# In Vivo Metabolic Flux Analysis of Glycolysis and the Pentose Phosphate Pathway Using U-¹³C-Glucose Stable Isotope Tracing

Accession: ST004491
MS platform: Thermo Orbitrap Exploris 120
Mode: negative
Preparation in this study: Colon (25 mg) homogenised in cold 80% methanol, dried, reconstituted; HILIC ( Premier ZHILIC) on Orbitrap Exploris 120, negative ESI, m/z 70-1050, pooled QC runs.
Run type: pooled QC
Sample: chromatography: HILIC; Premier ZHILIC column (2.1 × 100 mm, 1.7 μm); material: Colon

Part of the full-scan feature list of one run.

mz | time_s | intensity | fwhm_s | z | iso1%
966.0851 | 352 | 1.4e5 | 2 | 1 | 23
825.0669 | 352 | 1.3e5 | 2 | - | -
727.0910 | 352 | 9.9e4 | 2 | 1 | 18
1009.1268 | 352 | 9.0e4 | 2 | - | -
1022.0039 | 352 | 7.1e4 | 2 | - | -
925.0278 | 352 | 6.9e4 | 2 | 1 | 56
598.9251 | 352 | 6.6e4 | 4 | - | -
783.0096 | 352 | 6.3e4 | 2 | - | -
924.0318 | 352 | 5.2e4 | 2 | - | -
749.0676 | 352 | 5.1e4 | 2 | - | -
753.1864 | 352 | 4.0e4 | 3 | - | -
773.8839 | 352 | 4.0e4 | 3 | - | -
988.0611 | 352 | 3.9e4 | 2 | - | -
911.5405 | 352 | 3.3e4 | 2 | - | -
614.8991 | 352 | 3.0e4 | 4 | - | -
444.0910 | 352 | 3.5e5 | 3 | 1 | 33
642.9899 | 352 | 2.8e5 | 2 | 1 | 43
641.9929 | 352 | 2.1e5 | 2 | - | -
608.0542 | 352 | 1.7e5 | 2 | 1 | 19
565.0117 | 352 | 1.3e5 | 2 | - | -
891.1121 | 352 | 1.1e5 | 2 | - | -
467.0348 | 352 | 9.2e4 | 2 | - | -
740.9675 | 352 | 8.7e4 | 2 | 1 | 40
1023.0025 | 352 | 8.5e4 | 2 | 1 | 55
684.0490 | 352 | 8.2e4 | 2 | 1 | 21
784.0059 | 352 | 7.9e4 | 2 | 1 | 34
624.0264 | 352 | 7.7e4 | 2 | - | -
881.9862 | 352 | 7.6e4 | 2 | 1 | 62
543.0292 | 352 | 7.1e4 | 2 | - | -
706.0298 | 352 | 6.6e4 | 2 | - | -
561.9915 | 352 | 6.5e4 | 2 | 1 | 25
580.9852 | 352 | 5.9e4 | 2 | - | -
880.9883 | 352 | 5.5e4 | 2 | - | -
560.9935 | 352 | 4.7e4 | 3 | - | -
739.9726 | 352 | 4.4e4 | 2 | - | -
923.0454 | 352 | 4.3e4 | 2 | - | -
782.0276 | 352 | 3.6e4 | 2 | - | -
979.9605 | 352 | 3.4e4 | 2 | 1 | 71
872.0802 | 352 | 3.2e4 | 3 | - | -
872.8574 | 352 | 3.2e4 | 4 | 1 | 64
501.9702 | 352 | 3.0e4 | 2 | - | -
599.9487 | 353 | 6.8e4 | 2 | - | -
555.8840 | 353 | 5.7e4 | 5 | - | -
705.0860 | 353 | 5.0e4 | 4 | - | -
483.0079 | 353 | 3.8e4 | 2 | - | -
731.8387 | 353 | 3.5e4 | 2 | - | -
597.9777 | 353 | 4.8e4 | 2 | - | -
450.9818 | 353 | 4.4e4 | 2 | - | -
519.0518 | 354 | 2.4e5 | 2 | 1 | 15
554.9355 | 354 | 1.0e5 | 2 | 1 | 27
835.2831 | 354 | 5.6e4 | 3 | 1 | 43
422.0232 | 354 | 5.1e4 | 2 | - | -
566.1104 | 354 | 4.9e4 | 2 | - | -
404.0598 | 354 | 4.8e4 | 2 | - | -
553.9372 | 354 | 4.3e4 | 3 | - | -
686.0520 | 354 | 4.2e4 | 2 | - | -
512.8420 | 354 | 3.7e4 | 3 | - | -
394.9549 | 354 | 3.6e4 | 2 | - | -
652.9130 | 354 | 3.1e4 | 2 | - | -
549.0624 | 354 | 3.2e5 | 2 | 1 | 19
583.1987 | 354 | 1.7e5 | 4 | 2 | 47
562.6853 | 354 | 9.0e4 | 7 | 2 | 57
584.9464 | 354 | 5.5e4 | 2 | - | -
555.1067 | 354 | 3.6e4 | 2 | - | -
596.1220 | 354 | 3.3e4 | 2 | - | -
579.0729 | 355 | 2.3e5 | 2 | - | -
604.0692 | 355 | 9.4e4 | 8 | - | -
408.9917 | 355 | 6.5e4 | 2 | - | -
390.9606 | 355 | 4.3e4 | 2 | - | -
609.0821 | 355 | 6.2e4 | 2 | - | -
824.1545 | 355 | 4.3e4 | 3 | - | -
795.8868 | 355 | 3.4e4 | 4 | - | -
655.8659 | 356 | 2.5e5 | 4 | 1 | 31
600.9311 | 356 | 2.1e5 | 3 | 1 | 32
693.0342 | 356 | 1.3e5 | 2 | - | -
698.9078 | 356 | 1.3e5 | 3 | 1 | 41
599.9329 | 356 | 1.1e5 | 3 | - | -
652.0904 | 356 | 9.0e4 | 3 | 1 | 18
697.9092 | 356 | 7.4e4 | 4 | - | -
565.9962 | 356 | 7.2e4 | 3 | - | -
622.0799 | 356 | 5.4e4 | 2 | - | -
720.8899 | 356 | 4.5e4 | 3 | 1 | 63
663.0244 | 356 | 3.8e4 | 2 | - | -
736.8647 | 356 | 3.3e4 | 3 | - | -
676.8491 | 356 | 3.1e4 | 4 | - | -
424.9767 | 356 | 3.4e5 | 3 | 1 | 12
435.1186 | 356 | 3.3e5 | 3 | 1 | 16
522.9544 | 356 | 2.8e5 | 3 | 1 | 12
440.9505 | 356 | 1.6e5 | 3 | 1 | 20
863.9137 | 356 | 1.5e5 | 2 | 1 | 46
431.4536 | 356 | 1.3e5 | 2 | 2 | 41
538.9273 | 356 | 1.2e5 | 4 | - | -
723.0448 | 356 | 1.1e5 | 2 | - | -
961.8883 | 356 | 9.9e4 | 2 | - | -
500.9721 | 356 | 7.8e4 | 3 | - | -
677.8474 | 356 | 6.2e4 | 4 | 1 | 31
830.0241 | 356 | 5.9e4 | 3 | - | -
581.9693 | 356 | 5.8e4 | 2 | - | -
500.9250 | 356 | 5.5e4 | 2 | - | -
430.9539 | 356 | 5.2e4 | 2 | - | -
542.9268 | 356 | 5.1e4 | 2 | - | -
843.9485 | 356 | 5.0e4 | 2 | - | -
409.0430 | 356 | 4.8e4 | 2 | - | -
712.7837 | 356 | 4.7e4 | 4 | - | -
462.9605 | 356 | 4.6e4 | 2 | - | -
560.9093 | 356 | 3.8e4 | 3 | - | -
693.8215 | 356 | 3.7e4 | 4 | - | -
1004.9343 | 356 | 3.7e4 | 2 | - | -
1003.9347 | 356 | 3.3e4 | 2 | - | -
656.9654 | 356 | 3.1e4 | 4 | - | -
885.8920 | 356 | 3.0e4 | 2 | - | -
519.9335 | 357 | 2.4e5 | 3 | 1 | 28
480.9701 | 357 | 2.0e5 | 2 | 1 | 22
788.0337 | 357 | 2.0e5 | 3 | 1 | 24
556.8909 | 357 | 1.9e5 | 4 | - | -
456.1040 | 357 | 1.7e5 | 3 | - | -
821.9717 | 357 | 1.6e5 | 2 | - | -
919.9473 | 357 | 1.3e5 | 2 | - | -
518.9342 | 357 | 1.3e5 | 3 | - | -
654.8679 | 357 | 1.2e5 | 4 | - | -
828.9771 | 357 | 1.1e5 | 2 | 1 | 31
844.9520 | 357 | 1.1e5 | 3 | 1 | 32
484.9848 | 357 | 1.1e5 | 3 | 1 | 26
417.0347 | 357 | 1.1e5 | 3 | - | -
477.9220 | 357 | 1.0e5 | 2 | 1 | 19
554.1349 | 357 | 9.8e4 | 3 | 1 | 31
862.9163 | 357 | 8.6e4 | 2 | - | -
444.9500 | 357 | 7.4e4 | 3 | - | -
541.9168 | 357 | 7.4e4 | 3 | - | -
682.1007 | 357 | 7.3e4 | 3 | 1 | 45
614.9220 | 357 | 7.1e4 | 4 | 1 | 52
579.8712 | 357 | 5.9e4 | 4 | 1 | 39
438.0937 | 357 | 5.6e4 | 2 | - | -
789.0797 | 357 | 5.6e4 | 4 | 1 | 31
466.8989 | 357 | 5.5e4 | 2 | - | -
476.9252 | 357 | 5.2e4 | 2 | - | -
576.8519 | 357 | 5.1e4 | 4 | - | -
960.8932 | 357 | 4.9e4 | 2 | - | -
613.8085 | 357 | 4.8e4 | 4 | - | -
578.8731 | 357 | 4.5e4 | 3 | - | -
614.8070 | 357 | 4.5e4 | 4 | - | -
525.0512 | 357 | 3.9e4 | 4 | - | -
962.9909 | 357 | 3.9e4 | 3 | - | -
935.9214 | 357 | 3.0e4 | 2 | - | -
941.9285 | 357 | 3.0e4 | 2 | - | -
408.0113 | 357 | 3.0e4 | 3 | - | -
711.8995 | 357 | 3.0e4 | 3 | - | -
719.8919 | 357 | 3.0e4 | 4 | - | -
920.9463 | 357 | 2.7e5 | 2 | 1 | 43
822.9698 | 357 | 2.0e5 | 3 | 1 | 59
417.9697 | 357 | 1.9e5 | 3 | - | -
747.0900 | 357 | 1.6e5 | 2 | 1 | 26
804.0075 | 357 | 1.3e5 | 3 | 1 | 32
763.0632 | 357 | 9.5e4 | 2 | - | -
963.9894 | 357 | 9.3e4 | 2 | 1 | 42
478.9890 | 357 | 9.1e4 | 3 | 1 | 20
886.0071 | 357 | 6.8e4 | 2 | 1 | 40
657.9641 | 357 | 6.6e4 | 4 | 1 | 32
977.9795 | 357 | 6.5e4 | 2 | - | -
942.9264 | 357 | 6.4e4 | 3 | 1 | 55
476.0703 | 357 | 5.8e4 | 2 | - | -
497.9838 | 357 | 5.7e4 | 4 | - | -
712.8985 | 357 | 5.0e4 | 4 | - | -
559.9876 | 357 | 4.8e4 | 4 | 1 | 29
640.0789 | 357 | 4.7e4 | 3 | - | -
901.9828 | 357 | 4.3e4 | 2 | - | -
781.0260 | 357 | 3.9e4 | 2 | - | -
577.8502 | 357 | 3.8e4 | 3 | - | -
544.9342 | 357 | 3.4e4 | 3 | - | -
734.8802 | 357 | 3.1e4 | 4 | - | -
563.6880 | 357 | 3.0e4 | 5 | - | -
516.9449 | 358 | 1.8e5 | 3 | 1 | 33
482.0095 | 358 | 1.8e5 | 4 | - | -
515.9470 | 358 | 1.4e5 | 3 | - | -
400.0067 | 358 | 8.6e4 | 4 | - | -
575.8530 | 358 | 6.0e4 | 4 | - | -
613.9234 | 358 | 5.8e4 | 3 | - | -
485.1006 | 358 | 4.9e4 | 2 | - | -
782.0258 | 358 | 4.3e4 | 2 | - | -
880.0021 | 358 | 3.8e4 | 2 | 1 | 68
879.0035 | 358 | 3.7e4 | 3 | - | -
540.9180 | 358 | 3.5e4 | 4 | - | -
595.8449 | 358 | 3.4e4 | 4 | - | -
595.9602 | 358 | 3.1e4 | 3 | - | -
579.9857 | 358 | 3.1e4 | 3 | - | -
495.1008 | 358 | 5.9e4 | 3 | 2 | 33
594.9305 | 358 | 3.4e4 | 3 | - | -
462.1019 | 359 | 6.7e4 | 3 | - | -
421.0648 | 359 | 5.7e4 | 3 | - | -
649.0808 | 359 | 4.0e4 | 3 | - | -
740.9550 | 360 | 3.8e4 | 3 | 1 | 33
545.1166 | 360 | 3.2e4 | 3 | - | -
405.0714 | 360 | 3.2e4 | 3 | - | -
662.1567 | 360 | 6.1e4 | 3 | 1 | 32
642.9787 | 360 | 4.5e4 | 4 | 1 | 31
616.9985 | 361 | 4.9e4 | 4 | - | -
583.0588 | 361 | 3.7e4 | 4 | - | -
867.1043 | 361 | 3.1e4 | 2 | - | -
728.1730 | 361 | 7.1e4 | 4 | - | -
617.9958 | 361 | 7.0e4 | 4 | 1 | 39
766.1249 | 361 | 6.3e4 | 4 | 1 | 22
561.0785 | 361 | 5.4e4 | 4 | - | -
769.1262 | 361 | 5.4e4 | 4 | 1 | 19
952.1916 | 361 | 4.8e4 | 4 | - | -
842.1188 | 361 | 4.5e4 | 4 | - | -
563.0674 | 361 | 4.1e4 | 5 | - | -
423.0295 | 361 | 3.8e4 | 8 | - | -
1025.1852 | 361 | 3.5e4 | 4 | - | -
658.0254 | 361 | 3.5e4 | 4 | - | -
744.1431 | 362 | 2.0e5 | 4 | 1 | 19
703.0845 | 362 | 1.5e5 | 4 | 1 | 48
927.2090 | 362 | 1.5e5 | 4 | 1 | 26
886.1508 | 362 | 1.4e5 | 4 | 1 | 49
520.0190 | 362 | 1.2e5 | 4 | 1 | 40
702.0861 | 362 | 1.1e5 | 4 | - | -
519.0211 | 362 | 1.1e5 | 4 | - | -
885.1522 | 362 | 9.6e4 | 4 | - | -
851.2141 | 362 | 8.4e4 | 4 | 1 | 26
801.0617 | 362 | 7.7e4 | 4 | 1 | 44
984.1286 | 362 | 7.3e4 | 4 | 1 | 57
548.1909 | 362 | 7.3e4 | 4 | 1 | 18
689.2093 | 362 | 6.2e4 | 3 | 1 | 63
668.1484 | 362 | 6.1e4 | 5 | 1 | 19
800.0632 | 362 | 5.8e4 | 4 | - | -
949.1892 | 362 | 5.6e4 | 4 | 1 | 22
872.2751 | 362 | 5.2e4 | 3 | 1 | 32
787.1850 | 362 | 5.1e4 | 3 | 1 | 31
983.1331 | 362 | 4.8e4 | 3 | - | -
911.2425 | 362 | 4.4e4 | 3 | 1 | 31
867.1867 | 362 | 3.9e4 | 3 | - | -
870.1768 | 362 | 3.8e4 | 4 | 1 | 41
970.2513 | 362 | 3.7e4 | 3 | 1 | 29
965.1672 | 362 | 3.2e4 | 5 | 1 | 46
725.0668 | 362 | 3.1e4 | 4 | 1 | 35
782.0602 | 362 | 3.1e4 | 4 | 1 | 60
687.1109 | 362 | 3.1e4 | 4 | 1 | 41
416.9197 | 362 | 3.0e4 | 5 | - | -
1012.2980 | 362 | 2.5e5 | 3 | 1 | 33
482.0634 | 362 | 2.4e5 | 4 | 1 | 40
481.0654 | 362 | 2.2e5 | 4 | - | -
974.3429 | 362 | 2.1e5 | 3 | 1 | 28
664.1312 | 362 | 1.8e5 | 4 | - | -
848.1953 | 362 | 1.7e5 | 3 | 1 | 57
665.1302 | 362 | 1.4e5 | 4 | 1 | 65
731.2564 | 362 | 1.3e5 | 3 | 1 | 21
813.2592 | 362 | 1.2e5 | 3 | 1 | 26
847.1968 | 362 | 1.2e5 | 3 | - | -
725.1507 | 362 | 1.1e5 | 4 | 1 | 24
1031.2617 | 362 | 9.1e4 | 3 | 1 | 62
914.3224 | 362 | 8.4e4 | 3 | 1 | 34
996.3241 | 362 | 5.7e4 | 3 | 1 | 44
719.1343 | 362 | 5.1e4 | 2 | 1 | 25
1034.2786 | 362 | 4.6e4 | 4 | 1 | 38
902.2001 | 362 | 3.9e4 | 2 | 1 | 31
445.0909 | 362 | 3.2e4 | 3 | - | -
628.1567 | 362 | 3.0e4 | 3 | - | -
630.1936 | 362 | 1.7e5 | 4 | 1 | 18
1030.2621 | 362 | 5.9e4 | 3 | - | -
781.0706 | 362 | 3.7e4 | 4 | - | -
559.0432 | 362 | 3.0e4 | 4 | - | -
808.2200 | 363 | 9.4e4 | 3 | 1 | 26
991.2855 | 363 | 6.4e4 | 3 | 1 | 34
560.0411 | 363 | 3.2e4 | 4 | - | -
480.1555 | 363 | 2.0e5 | 4 | 1 | 25
767.2443 | 363 | 4.2e4 | 3 | 1 | 37
663.2216 | 363 | 3.4e4 | 3 | 1 | 44
665.0480 | 363 | 3.1e4 | 5 | 1 | 38
691.8257 | 364 | 7.6e4 | 5 | 2 | 67
827.2678 | 364 | 3.9e4 | 3 | 1 | 31
564.0640 | 364 | 1.1e5 | 3 | 1 | 17
906.1914 | 364 | 9.7e4 | 5 | 1 | 28
485.0727 | 364 | 3.3e4 | 4 | - | -
723.1233 | 365 | 1.6e5 | 4 | 1 | 20
561.0588 | 365 | 1.4e5 | 3 | 1 | 13
842.0949 | 365 | 1.2e5 | 2 | - | -
715.9488 | 365 | 9.7e4 | 2 | - | -
1004.1573 | 365 | 8.6e4 | 2 | 1 | 22
617.9794 | 365 | 8.1e4 | 2 | 1 | 35
899.0152 | 365 | 6.1e4 | 2 | 1 | 46
616.9808 | 365 | 5.2e4 | 2 | - | -
780.0418 | 365 | 4.4e4 | 4 | 1 | 40
864.0785 | 365 | 3.4e4 | 3 | - | -
821.0905 | 365 | 1.4e5 | 2 | 1 | 20
792.9110 | 365 | 9.5e4 | 2 | 1 | 49
532.8781 | 365 | 9.2e4 | 2 | - | -
919.0568 | 365 | 8.4e4 | 2 | - | -
694.9427 | 365 | 7.8e4 | 2 | 1 | 40
638.0229 | 365 | 7.4e4 | 2 | - | -
878.0098 | 365 | 6.9e4 | 2 | 1 | 50
511.8736 | 365 | 6.7e4 | 2 | 1 | 41
659.0247 | 365 | 6.6e4 | 3 | - | -
975.9786 | 365 | 6.5e4 | 2 | - | -
791.9121 | 365 | 6.3e4 | 2 | - | -
714.9504 | 365 | 5.8e4 | 2 | - | -
531.8793 | 365 | 5.6e4 | 2 | - | -
681.0097 | 365 | 5.4e4 | 2 | - | -
510.8759 | 365 | 5.2e4 | 2 | - | -
434.9094 | 365 | 5.2e4 | 2 | - | -
596.9737 | 365 | 5.0e4 | 3 | 1 | 39
660.0033 | 365 | 4.6e4 | 2 | - | -
983.1564 | 365 | 4.5e4 | 2 | - | -
693.9444 | 365 | 4.3e4 | 3 | - | -
595.9750 | 365 | 4.1e4 | 2 | - | -
433.9108 | 365 | 4.0e4 | 2 | - | -
812.9167 | 365 | 3.9e4 | 3 | - | -
954.9775 | 365 | 3.9e4 | 2 | - | -
941.0374 | 365 | 3.8e4 | 2 | - | -
974.9791 | 365 | 3.6e4 | 2 | - | -
877.0111 | 365 | 3.4e4 | 3 | - | -
843.0675 | 365 | 3.2e4 | 2 | - | -
702.1178 | 366 | 6.7e4 | 3 | 1 | 23
519.0516 | 367 | 1.9e5 | 3 | 1 | 38
869.1089 | 367 | 7.0e4 | 2 | - | -
771.1404 | 367 | 3.3e5 | 2 | 1 | 28
843.9453 | 367 | 2.1e5 | 2 | 1 | 37
665.0705 | 367 | 2.0e5 | 2 | 1 | 24
929.0376 | 367 | 1.8e5 | 2 | 1 | 46
822.9343 | 367 | 1.7e5 | 2 | - | -
1006.0003 | 367 | 1.0e5 | 1 | 1 | 51
842.9451 | 367 | 1.0e5 | 1 | - | -
644.9929 | 367 | 7.1e4 | 1 | - | -
471.0667 | 367 | 7.0e4 | 2 | - | -
865.9242 | 367 | 5.2e4 | 1 | - | -
872.1188 | 367 | 2.4e5 | 1 | - | -
659.8822 | 367 | 2.3e5 | 2 | - | -
808.9984 | 367 | 1.5e5 | 6 | - | -
584.8871 | 367 | 1.0e5 | 1 | - | -
661.8792 | 367 | 1.0e5 | 2 | - | -
610.0567 | 367 | 6.8e4 | 2 | - | -
745.2509 | 367 | 4.1e4 | 3 | - | -
563.4049 | 368 | 3.1e5 | 3 | - | -
417.0168 | 368 | 2.0e5 | 1 | - | -
636.9658 | 368 | 1.5e5 | 6 | - | -
727.0025 | 368 | 1.2e5 | 5 | - | -
442.0171 | 368 | 3.4e5 | 2 | - | -
815.9039 | 368 | 2.7e5 | 5 | - | -
558.0158 | 368 | 1.8e5 | 2 | - | -
915.2368 | 368 | 1.7e5 | 3 | - | -
580.9162 | 368 | 1.7e5 | 6 | - | -
1035.4518 | 369 | 3.2e5 | 4 | - | -
523.9886 | 369 | 2.7e5 | 3 | - | -
487.9781 | 369 | 2.7e5 | 3 | - | -
872.9870 | 369 | 2.6e5 | 2 | - | -
1042.9409 | 369 | 2.5e5 | 4 | 2 | 91
809.4164 | 369 | 2.5e5 | 5 | - | -
441.2030 | 369 | 2.5e5 | 5 | - | -
426.8536 | 369 | 2.4e5 | 5 | - | -
553.4217 | 369 | 2.1e5 | 5 | - | -
583.9659 | 369 | 1.8e5 | 3 | - | -
432.9695 | 369 | 1.5e5 | 5 | - | -
545.9664 | 369 | 3.0e5 | 4 | 1 | 42
609.1290 | 369 | 2.4e5 | 3 | - | -
811.1915 | 369 | 1.8e5 | 3 | - | -
511.0030 | 369 | 1.8e5 | 4 | - | -
506.7550 | 369 | 1.5e5 | 3 | - | -
525.4617 | 369 | 1.4e5 | 4 | - | -
619.4898 | 369 | 1.3e5 | 4 | - | -
627.9332 | 369 | 1.2e5 | 6 | - | -
642.8723 | 369 | 1.1e5 | 4 | - | -
508.0115 | 370 | 2.9e5 | 3 | - | -
569.8916 | 370 | 2.4e5 | 3 | - | -
891.9643 | 370 | 1.7e5 | 4 | - | -
806.9179 | 370 | 1.5e5 | 4 | 2 | 98
576.9457 | 370 | 1.3e5 | 4 | - | -
405.2667 | 370 | 1.9e5 | 5 | - | -
1036.4513 | 370 | 1.5e5 | 3 | - | -
538.9467 | 370 | 9.6e4 | 5 | - | -
546.9322 | 370 | 2.7e5 | 5 | - | -
828.3887 | 370 | 2.0e5 | 5 | 2 | 69
626.9351 | 370 | 1.3e5 | 7 | - | -
817.4042 | 371 | 2.4e5 | 5 | 2 | 110
478.0871 | 371 | 2.2e5 | 3 | - | -
556.4207 | 371 | 1.4e5 | 3 | - | -
827.2681 | 371 | 1.1e5 | 2 | - | -
858.9021 | 371 | 1.0e5 | 2 | - | -
811.9140 | 371 | 8.6e4 | 2 | - | -
815.4051 | 371 | 7.9e4 | 2 | - | -
397.2254 | 371 | 6.5e4 | 2 | - | -
407.0527 | 371 | 5.2e4 | 3 | - | -
826.8892 | 371 | 2.5e5 | 5 | 2 | 129
928.9431 | 371 | 1.6e5 | 1 | - | -
609.9601 | 371 | 1.4e5 | 6 | - | -
393.4897 | 371 | 1.3e5 | 2 | - | -
911.4702 | 371 | 1.2e5 | 2 | - | -
939.9323 | 371 | 1.1e5 | 2 | 2 | 80
766.0161 | 371 | 1.0e5 | 2 | - | -
641.9128 | 371 | 7.8e4 | 3 | - | -
637.4652 | 372 | 8.8e4 | 3 | - | -
948.4208 | 372 | 7.5e4 | 3 | - | -
654.4385 | 372 | 6.8e4 | 3 | - | -
685.9425 | 372 | 6.2e4 | 2 | - | -
846.8660 | 372 | 5.7e4 | 2 | - | -
748.0540 | 372 | 4.3e4 | 2 | - | -
624.9275 | 372 | 4.0e4 | 2 | - | -
593.9206 | 372 | 3.9e4 | 2 | - | -
787.9872 | 372 | 3.2e5 | 2 | 1 | 31
754.2160 | 372 | 1.9e5 | 3 | - | -
821.9391 | 372 | 1.4e5 | 2 | - | -
803.9722 | 372 | 1.3e5 | 3 | - | -
400.0483 | 372 | 1.1e5 | 3 | - | -
